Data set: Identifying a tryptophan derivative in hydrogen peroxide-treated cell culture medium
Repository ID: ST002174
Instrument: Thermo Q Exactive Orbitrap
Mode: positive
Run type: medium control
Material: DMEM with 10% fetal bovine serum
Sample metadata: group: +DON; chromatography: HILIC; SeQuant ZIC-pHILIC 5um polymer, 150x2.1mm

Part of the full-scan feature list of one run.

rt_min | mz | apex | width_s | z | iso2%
9.52 | 197.1643 | 5.9e4 | 30 | - | -
9.52 | 240.1069 | 5.4e4 | 14 | - | -
9.52 | 213.0940 | 3.9e4 | 9 | - | -
9.54 | 103.0329 | 2.0e5 | 17 | - | -
9.54 | 146.1499 | 1.2e5 | 12 | - | -
9.54 | 198.1402 | 1.1e5 | 14 | - | -
9.54 | 86.0606 | 1.0e5 | 53 | - | -
9.54 | 198.0392 | 8.8e4 | 21 | - | -
9.54 | 247.1279 | 7.9e4 | 18 | - | -
9.54 | 204.0861 | 7.2e4 | 19 | - | -
9.54 | 166.1087 | 5.7e4 | 12 | - | -
9.54 | 164.9811 | 5.6e4 | 35 | - | -
9.54 | 177.0880 | 4.7e4 | 13 | - | -
9.57 | 160.1331 | 2.4e5 | 18 | - | -
9.57 | 162.0753 | 1.5e5 | 8 | - | -
9.57 | 252.1447 | 9.5e4 | 12 | - | -
9.57 | 243.1080 | 7.4e4 | 17 | - | -
9.57 | 201.1227 | 7.4e4 | 16 | - | -
9.57 | 258.1188 | 6.9e4 | 19 | - | -
9.57 | 244.0783 | 6.4e4 | 18 | - | -
9.57 | 176.1018 | 3.9e4 | 12 | - | -
9.59 | 173.0919 | 3.5e5 | 12 | 1 | -
9.59 | 178.1086 | 2.1e5 | 12 | - | -
9.59 | 233.0625 | 1.1e5 | 15 | - | -
9.59 | 233.9140 | 6.9e4 | 58 | - | -
9.59 | 136.0618 | 5.2e4 | 64 | - | -
9.59 | 102.0918 | 4.8e4 | 30 | - | -
9.61 | 148.0966 | 1.4e5 | 15 | - | -
9.61 | 146.0859 | 1.1e5 | 10 | - | -
9.61 | 244.1285 | 7.1e4 | 16 | - | -
9.61 | 254.1619 | 5.9e4 | 12 | - | -
9.61 | 89.1079 | 5.8e4 | 41 | - | -
9.61 | 187.1437 | 4.3e4 | 22 | - | -
9.63 | 165.0879 | 4.3e5 | 31 | - | -
9.63 | 146.1649 | 4.6e4 | 51 | - | -
9.66 | 132.1019 | 3.9e5 | 60 | - | -
9.66 | 277.0886 | 1.9e5 | 14 | 1 | 8
9.66 | 122.0065 | 3.8e4 | 26 | - | -
9.68 | 97.9918 | 3.3e5 | 40 | - | -
9.68 | 164.0667 | 3.1e5 | 46 | - | -
9.68 | 128.9536 | 3.0e5 | 17 | - | -
9.68 | 574.0941 | 1.3e5 | 11 | 1 | -
9.68 | 141.0509 | 6.6e4 | 38 | - | -
9.68 | 137.9838 | 5.5e4 | 22 | - | -
9.68 | 371.1122 | 4.6e4 | 12 | - | -
9.70 | 156.0766 | 3.8e5 | 37 | - | -
9.72 | 225.0727 | 3.8e4 | 14 | - | -
9.75 | 134.1176 | 3.2e5 | 38 | - | -
9.75 | 166.0911 | 1.0e5 | 6 | - | -
9.75 | 344.0902 | 9.5e4 | 13 | 1 | -
9.75 | 139.0502 | 7.4e4 | 35 | - | -
9.75 | 141.0295 | 5.0e4 | 19 | - | -
9.77 | 385.1279 | 3.5e5 | 15 | 1 | -
9.77 | 215.1748 | 7.3e4 | 15 | - | -
9.77 | 274.1865 | 6.5e4 | 19 | - | -
9.77 | 219.0258 | 4.1e4 | 16 | - | -
9.80 | 328.1052 | 2.7e5 | 12 | 1 | -
9.80 | 166.0137 | 2.3e5 | 6 | - | -
9.80 | 269.0388 | 1.5e5 | 10 | - | -
9.80 | 350.0871 | 1.4e5 | 11 | 1 | -
9.80 | 220.0632 | 1.2e5 | 16 | - | -
9.80 | 224.0702 | 1.2e5 | 16 | - | -
9.80 | 291.0207 | 4.6e4 | 10 | - | -
9.80 | 185.0553 | 4.3e4 | 10 | - | -
9.80 | 131.0816 | 3.7e4 | 16 | - | -
9.82 | 166.0913 | 3.2e5 | 6 | 1 | -
9.82 | 98.9847 | 4.0e4 | 12 | - | -
9.84 | 175.1074 | 1.6e5 | 15 | 1 | -
9.84 | 208.1189 | 5.7e4 | 15 | - | -
9.84 | 362.2290 | 5.2e4 | 33 | - | -
9.84 | 250.0089 | 4.4e4 | 12 | - | -
9.86 | 203.1021 | 1.4e5 | 12 | 1 | -
9.86 | 228.0143 | 4.1e4 | 12 | - | -
9.86 | 147.0763 | 4.0e4 | 15 | - | -
9.89 | 167.0527 | 2.9e5 | 9 | - | -
9.89 | 406.1311 | 9.1e4 | 12 | - | -
9.89 | 245.0259 | 7.3e4 | 14 | - | -
9.89 | 229.0487 | 5.7e4 | 15 | - | -
9.89 | 399.1220 | 5.1e4 | 11 | - | -
9.89 | 327.1226 | 4.8e4 | 14 | - | -
9.89 | 156.0721 | 4.0e4 | 9 | - | -
9.91 | 74.0243 | 4.6e5 | 12 | - | -
9.91 | 204.0087 | 4.4e5 | 11 | 1 | 6
9.91 | 171.1489 | 3.6e5 | 74 | - | -
9.91 | 194.0486 | 3.5e5 | 11 | - | -
9.91 | 155.1541 | 3.2e5 | 24 | 1 | -
9.91 | 331.0982 | 2.7e5 | 8 | 1 | 13
9.91 | 75.0269 | 2.7e5 | 11 | - | -
9.91 | 210.0167 | 2.7e5 | 14 | 1 | -
9.91 | 171.0698 | 1.9e5 | 11 | - | -
9.91 | 353.0801 | 1.8e5 | 10 | 1 | -
9.91 | 377.1401 | 1.6e5 | 11 | - | -
9.91 | 154.0433 | 1.3e5 | 11 | - | -
9.91 | 174.0626 | 1.3e5 | 12 | - | -
9.91 | 244.0298 | 8.5e4 | 12 | - | -
9.91 | 285.1676 | 7.3e4 | 15 | - | -
9.91 | 275.1341 | 7.1e4 | 17 | - | -
9.91 | 422.0245 | 5.8e4 | 9 | - | -
9.91 | 246.1805 | 4.4e4 | 14 | - | -
9.91 | 270.1188 | 4.3e4 | 15 | - | -
9.91 | 357.2122 | 4.3e4 | 30 | - | -
9.91 | 300.6444 | 4.2e4 | 44 | - | -
9.93 | 230.0419 | 4.1e5 | 12 | 1 | -
9.93 | 160.1079 | 3.5e5 | 14 | - | -
9.93 | 164.9950 | 1.6e5 | 11 | - | -
9.93 | 171.0636 | 1.6e5 | 11 | - | -
9.93 | 167.0510 | 1.3e5 | 15 | - | -
9.93 | 188.0812 | 6.8e4 | 14 | - | -
9.93 | 148.0425 | 4.9e4 | 11 | - | -
9.93 | 337.1120 | 4.4e4 | 7 | - | -
9.93 | 124.0414 | 4.3e4 | 23 | - | -
9.93 | 167.0951 | 3.7e4 | 11 | - | -
9.95 | 256.9789 | 2.0e5 | 14 | 1 | -
9.95 | 166.1691 | 1.3e5 | 14 | - | -
9.95 | 165.9358 | 1.2e5 | 8 | - | -
9.95 | 204.0973 | 7.0e4 | 18 | - | -
9.95 | 286.1136 | 4.3e4 | 18 | - | -
9.98 | 109.0814 | 2.9e5 | 14 | - | -
9.98 | 234.9971 | 2.5e5 | 14 | - | -
9.98 | 107.0747 | 1.5e5 | 14 | - | -
9.98 | 224.1129 | 8.5e4 | 13 | - | -
9.98 | 257.0656 | 6.3e4 | 12 | - | -
9.98 | 271.2371 | 3.9e4 | 14 | - | -
10.00 | 209.1141 | 4.5e4 | 14 | - | -
10.03 | 97.0402 | 5.7e4 | 10 | - | -
10.05 | 143.0451 | 3.3e5 | 10 | 1 | -
10.05 | 127.1231 | 2.8e5 | 17 | - | -
10.05 | 80.9485 | 1.5e5 | 13 | - | -
10.07 | 362.1385 | 1.3e5 | 13 | 1 | -
10.07 | 233.0625 | 1.3e5 | 10 | - | -
10.07 | 82.9455 | 3.9e4 | 13 | - | -
10.07 | 215.0655 | 3.8e4 | 8 | - | -
10.07 | 360.1317 | 3.8e4 | 13 | - | -
10.09 | 304.0994 | 4.7e5 | 9 | 1 | -
10.09 | 264.1070 | 1.3e5 | 14 | 1 | -
10.09 | 309.1098 | 5.7e4 | 9 | - | -
10.09 | 143.1178 | 4.3e4 | 18 | - | -
10.09 | 148.0602 | 4.3e4 | 24 | - | -
10.09 | 278.0961 | 3.7e4 | 9 | - | -
10.12 | 212.1498 | 1.1e5 | 13 | - | -
10.12 | 148.0966 | 1.1e5 | 13 | - | -
10.14 | 252.1072 | 5.2e5 | 9 | 1 | -
10.14 | 256.1141 | 3.4e5 | 9 | 1 | -
10.14 | 284.1331 | 3.2e5 | 16 | 1 | -
10.14 | 180.0864 | 2.8e5 | 10 | 1 | -
10.14 | 233.1061 | 1.1e5 | 14 | - | -
10.14 | 162.0759 | 8.1e4 | 14 | - | -
10.14 | 228.1071 | 7.3e4 | 20 | - | -
10.14 | 200.1124 | 7.0e4 | 14 | - | -
10.17 | 304.0858 | 1.9e5 | 10 | 1 | -
10.17 | 90.0555 | 1.1e5 | 16 | - | -
10.17 | 237.1130 | 8.9e4 | 16 | - | -
10.17 | 165.0756 | 8.9e4 | 12 | - | -
10.17 | 129.0547 | 8.7e4 | 13 | - | -
10.17 | 287.0590 | 5.4e4 | 10 | - | -
10.17 | 111.0444 | 4.9e4 | 13 | - | -
10.17 | 282.0306 | 4.1e4 | 11 | - | -
10.17 | 386.0910 | 4.0e4 | 13 | - | -
10.17 | 101.0173 | 3.9e4 | 13 | - | -
10.17 | 303.0893 | 3.7e4 | 10 | - | -
10.19 | 391.9596 | 4.0e4 | 17 | - | -
10.21 | 177.0877 | 3.7e5 | 11 | - | -
10.21 | 313.9823 | 7.3e4 | 19 | - | -
10.21 | 210.0969 | 5.2e4 | 20 | - | -
10.24 | 185.1179 | 4.1e4 | 10 | - | -
10.26 | 252.1435 | 1.9e5 | 13 | 1 | -
10.26 | 332.0943 | 9.4e4 | 15 | 1 | -
10.26 | 666.1307 | 4.4e4 | 15 | 1 | -
10.26 | 193.0814 | 4.1e4 | 18 | - | -
10.29 | 185.2093 | 5.8e4 | 15 | - | -
10.29 | 333.5686 | 4.4e4 | 13 | - | -
10.31 | 174.0871 | 9.4e4 | 9 | - | -
10.31 | 112.0760 | 4.2e4 | 13 | - | -
10.33 | 185.1190 | 7.2e4 | 7 | - | -
10.38 | 332.1459 | 2.5e5 | 12 | - | -
10.38 | 183.0984 | 1.1e5 | 16 | - | -
10.38 | 174.0871 | 1.0e5 | 6 | - | -
10.38 | 123.1169 | 9.4e4 | 15 | - | -
10.38 | 716.0240 | 5.7e4 | 12 | - | -
10.41 | 185.2111 | 8.3e4 | 9 | - | -
10.41 | 212.1518 | 7.1e4 | 13 | - | -
10.41 | 720.0180 | 5.0e4 | 12 | - | -
10.41 | 172.1441 | 4.6e4 | 7 | - | -
10.41 | 388.0790 | 4.5e4 | 6 | - | -
10.41 | 168.9605 | 3.7e4 | 12 | - | -
10.43 | 224.2116 | 2.7e5 | 57 | - | -
10.43 | 302.0699 | 1.2e5 | 7 | - | -
10.43 | 439.0640 | 8.7e4 | 8 | - | -
10.43 | 518.0376 | 6.1e4 | 5 | - | -
10.43 | 198.1234 | 4.6e4 | 7 | - | -
10.46 | 97.0288 | 2.6e5 | 11 | - | -
10.46 | 259.1899 | 1.4e5 | 6 | - | -
10.46 | 98.9842 | 1.2e5 | 6 | - | -
10.46 | 364.5509 | 9.3e4 | 8 | - | -
10.46 | 232.0434 | 8.2e4 | 18 | - | -
10.46 | 417.5539 | 7.4e4 | 11 | - | -
10.46 | 180.1591 | 3.6e4 | 16 | - | -
10.49 | 555.0541 | 3.3e5 | 23 | - | -
10.49 | 86.0969 | 3.1e5 | 8 | - | -
10.49 | 556.0524 | 2.8e5 | 20 | - | -
